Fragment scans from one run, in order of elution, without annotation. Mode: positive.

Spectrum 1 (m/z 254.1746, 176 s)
254.1707,94
241.1433,12
236.1651,33
236.0749,38
195.1374,100
177.1268,39
139.0751,92
137.0706,12
111.0801,43
86.0964,8

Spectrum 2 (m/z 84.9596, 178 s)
85.0760,9
85.0646,2
85.0473,3
85.0395,16
85.0283,3
84.9597,100

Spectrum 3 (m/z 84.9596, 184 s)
85.0759,10
85.0648,1
85.0473,2
85.0396,12
85.0285,2
84.9597,100

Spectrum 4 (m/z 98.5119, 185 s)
96.0821,2
96.0091,4
90.9478,16
87.0040,100
82.0648,3
81.0700,3
77.9987,2

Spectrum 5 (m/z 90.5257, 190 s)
88.0231,40
79.0179,100

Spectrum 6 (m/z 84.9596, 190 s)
85.0840,1
85.0760,10
85.0652,2
85.0396,19
85.0283,4
84.9597,100

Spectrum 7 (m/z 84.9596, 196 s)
85.0759,10
85.0474,2
85.0397,17
85.0285,4
84.9597,100

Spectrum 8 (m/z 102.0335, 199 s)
88.0231,40
85.0283,6
84.0444,23
79.0179,100

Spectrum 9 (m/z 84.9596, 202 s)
85.0760,10
85.0649,2
85.0474,2
85.0396,11
85.0283,2
84.9597,100

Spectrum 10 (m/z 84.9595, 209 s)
84.9597,100
79.0648,1

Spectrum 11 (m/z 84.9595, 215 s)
85.0841,2
85.0760,10
85.0471,2
85.0396,15
85.0284,4
84.9597,100

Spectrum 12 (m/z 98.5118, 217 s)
96.0090,13
90.9475,16
87.0040,100
81.0697,4
77.9989,8

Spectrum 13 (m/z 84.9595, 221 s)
84.9597,100
81.9234,1
76.9987,1

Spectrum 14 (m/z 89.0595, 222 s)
87.0041,100

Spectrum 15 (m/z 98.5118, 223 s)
96.0092,7
90.9477,15
87.0041,100
81.0698,4
77.9989,14

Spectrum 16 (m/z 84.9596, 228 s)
85.0761,14
85.0478,3
85.0396,22
85.0286,7
84.9597,100

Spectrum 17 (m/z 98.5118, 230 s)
96.0093,5
90.9475,20
87.0039,100
81.0450,4
79.0542,4
77.9990,8

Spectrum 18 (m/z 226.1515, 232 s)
226.1517,100
212.0577,6
208.0615,14
184.1124,2
184.0629,2
180.0634,2
162.0070,10
143.9964,2
102.9698,1
84.9596,6

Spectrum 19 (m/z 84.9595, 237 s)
85.0841,4
85.0762,27
85.0644,5
85.0476,11
85.0396,49
85.0283,8
84.9596,100

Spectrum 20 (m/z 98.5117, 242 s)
96.0090,6
95.8576,6
90.9476,22
87.0040,100
82.0650,5
81.0446,7
77.9990,9

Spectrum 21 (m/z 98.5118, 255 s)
90.9476,20
87.0040,100
81.0445,9
77.9987,8

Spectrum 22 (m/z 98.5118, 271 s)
96.0092,8
90.9476,21
87.0040,100
85.1116,3
81.0447,6
77.9987,5

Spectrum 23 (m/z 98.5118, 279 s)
93.0030,3
90.9476,21
87.0040,100
82.0648,3
81.0700,5
81.0448,4
77.9988,7

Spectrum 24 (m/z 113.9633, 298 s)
113.9633,15
108.9581,8
100.0062,3
96.0806,4
91.0572,7
91.0010,100
90.9476,38
86.0600,22
81.9959,17
79.0544,5

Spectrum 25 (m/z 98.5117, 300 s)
90.9476,24
87.0040,100
83.0354,6
81.0446,9

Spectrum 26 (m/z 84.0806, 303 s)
84.0807,100
80.7043,4

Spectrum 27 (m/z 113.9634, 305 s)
113.9634,8
108.9580,8
100.0066,3
96.0806,4
91.0573,4
91.0010,100
90.9476,22
86.0599,14
81.9958,17
79.0541,3

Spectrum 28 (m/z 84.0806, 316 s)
84.0807,60
84.0555,18
84.0444,100

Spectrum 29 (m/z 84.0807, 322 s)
84.0808,100
81.5888,4

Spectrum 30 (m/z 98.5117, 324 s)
90.9475,16
87.0041,100
81.0699,16
81.0448,7

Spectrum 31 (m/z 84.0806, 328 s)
84.0808,100
80.8696,7

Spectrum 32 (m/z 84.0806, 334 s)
84.0807,100
78.6580,6

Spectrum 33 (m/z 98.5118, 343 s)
87.0042,100
81.0449,53

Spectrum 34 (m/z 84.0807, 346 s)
84.0809,82
84.0557,17
84.0445,100
83.0186,3

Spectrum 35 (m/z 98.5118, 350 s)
87.0040,100
82.0287,27
81.0447,39

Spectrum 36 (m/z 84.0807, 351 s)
84.0808,80
84.0557,16
84.0444,100

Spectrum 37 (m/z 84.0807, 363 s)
84.0808,95
84.0554,35
84.0444,100

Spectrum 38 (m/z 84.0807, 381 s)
84.0808,82
84.0638,19
84.0556,27
84.0444,100

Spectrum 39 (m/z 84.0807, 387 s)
84.0809,100
84.0638,24
84.0558,38
84.0444,95

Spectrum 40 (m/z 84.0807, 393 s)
84.0808,100
84.0639,26
84.0557,38
84.0444,86

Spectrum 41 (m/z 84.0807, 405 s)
84.0808,100
84.0637,31
84.0556,31
84.0445,67

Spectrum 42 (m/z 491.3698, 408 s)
491.3737,100
341.2098,5
339.1951,4
310.2821,2
303.2273,7
297.1477,2
271.1310,10
236.0738,42
211.1303,44
172.0861,10

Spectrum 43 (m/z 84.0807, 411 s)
84.0807,100
84.0638,21
84.0556,38
84.0444,42

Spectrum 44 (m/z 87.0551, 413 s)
87.1003,2
87.0915,12
87.0630,16
87.0552,100

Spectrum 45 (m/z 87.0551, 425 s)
87.0553,100
77.7112,2

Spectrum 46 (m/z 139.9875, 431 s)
139.9875,8
122.0710,2
116.9717,100
114.0890,4
112.0869,3
99.0551,2
98.9612,9
98.0710,3
95.0603,2
81.0335,2

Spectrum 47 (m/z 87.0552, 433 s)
87.0552,100
79.1669,2

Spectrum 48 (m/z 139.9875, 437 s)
139.9877,4
116.9717,100
98.9612,9

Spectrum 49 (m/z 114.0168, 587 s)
100.0061,5
91.0010,100
90.9476,6
81.9959,20

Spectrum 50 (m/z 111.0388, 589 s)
97.0094,48
96.0092,3
94.0287,2
90.9477,4
88.0041,100
87.0040,34
79.0180,8
78.9986,2
77.9988,4

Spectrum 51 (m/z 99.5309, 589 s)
97.0095,54
91.9481,3
90.9477,18
88.0042,100
87.0039,27
83.0856,4
82.0651,4
82.0285,3
79.0181,4

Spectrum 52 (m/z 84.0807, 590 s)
84.0807,100
78.0084,4

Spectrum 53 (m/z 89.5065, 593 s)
87.0040,100
77.9988,8

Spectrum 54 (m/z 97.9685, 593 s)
96.0091,9
90.9476,37
87.0040,100
86.0064,12
77.9988,8

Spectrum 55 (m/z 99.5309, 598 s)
97.0095,57
90.9477,13
88.0041,100
87.0039,24
83.0492,3
82.0650,3
82.0286,3
81.0699,4
81.0446,3
79.0180,17

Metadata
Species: Homo sapiens
Mass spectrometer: Q Exactive
Method: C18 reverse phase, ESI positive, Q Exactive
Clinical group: no disease reported
Extract: methanol-water (1:1)
Material: tooth powder
Title: phase2 1000 teeth
Repository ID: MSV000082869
